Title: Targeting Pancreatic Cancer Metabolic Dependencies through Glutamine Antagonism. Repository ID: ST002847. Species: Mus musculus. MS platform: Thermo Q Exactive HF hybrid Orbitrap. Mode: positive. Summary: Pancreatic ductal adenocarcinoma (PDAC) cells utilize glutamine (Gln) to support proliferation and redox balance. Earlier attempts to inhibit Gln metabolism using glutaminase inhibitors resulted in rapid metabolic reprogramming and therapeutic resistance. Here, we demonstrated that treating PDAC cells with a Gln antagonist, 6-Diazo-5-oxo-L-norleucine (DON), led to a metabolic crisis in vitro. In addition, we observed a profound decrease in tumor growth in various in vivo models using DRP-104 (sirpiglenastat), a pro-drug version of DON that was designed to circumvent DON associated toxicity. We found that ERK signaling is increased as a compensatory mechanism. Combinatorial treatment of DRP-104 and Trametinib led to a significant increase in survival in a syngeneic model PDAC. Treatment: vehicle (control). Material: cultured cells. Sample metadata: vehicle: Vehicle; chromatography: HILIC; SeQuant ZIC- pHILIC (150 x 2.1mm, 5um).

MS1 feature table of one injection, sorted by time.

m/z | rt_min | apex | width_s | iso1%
703.5725 | 13.89 | 5.6e4 | 104 | 50
212.1496 | 13.96 | 8.4e4 | 6 | -
121.9376 | 13.96 | 6.0e4 | 25 | -
212.8292 | 13.96 | 3.2e4 | 17 | -
212.0396 | 13.98 | 1.0e5 | 18 | -
78.0290 | 13.98 | 4.1e4 | 5 | -
262.9065 | 13.98 | 4.1e4 | 19 | -
191.0663 | 14.00 | 1.2e5 | 15 | -
364.0642 | 14.00 | 7.5e4 | 13 | -
152.0567 | 14.00 | 5.1e4 | 57 | -
348.0692 | 14.00 | 4.1e4 | 20 | -
78.0511 | 14.00 | 3.8e4 | 30 | -
193.1337 | 14.00 | 3.5e4 | 88 | -
198.9436 | 14.02 | 5.8e4 | 32 | -
121.9663 | 14.04 | 5.0e4 | 17 | -
121.9410 | 14.04 | 3.1e4 | 20 | -
816.7009 | 14.06 | 4.3e4 | 88 | -
162.0341 | 14.06 | 3.6e4 | 16 | -
395.0239 | 14.09 | 4.0e4 | 21 | -
78.0396 | 14.13 | 3.7e4 | 8 | -
440.9612 | 14.15 | 4.3e4 | 20 | -
109.0287 | 14.18 | 1.9e5 | 14 | -
278.0631 | 14.18 | 1.6e5 | 14 | -
140.0107 | 14.18 | 1.5e5 | 14 | -
278.0212 | 14.18 | 5.1e4 | 21 | -
321.0031 | 14.18 | 3.5e4 | 16 | -
85.0290 | 14.18 | 3.3e4 | 16 | -
521.0652 | 14.20 | 1.4e5 | 12 | 10
212.1495 | 14.20 | 1.1e5 | 7 | -
298.9923 | 14.20 | 1.1e5 | 12 | -
543.0470 | 14.20 | 9.1e4 | 13 | -
305.0002 | 14.20 | 8.1e4 | 20 | -
360.9952 | 14.20 | 6.2e4 | 18 | -
306.0939 | 14.20 | 4.8e4 | 14 | -
565.0292 | 14.20 | 3.3e4 | 14 | -
400.9690 | 14.20 | 3.3e4 | 21 | -
274.0137 | 14.22 | 5.4e4 | 21 | -
121.9385 | 14.22 | 4.5e4 | 8 | -
121.9149 | 14.22 | 4.2e4 | 13 | -
78.0282 | 14.22 | 4.2e4 | 13 | -
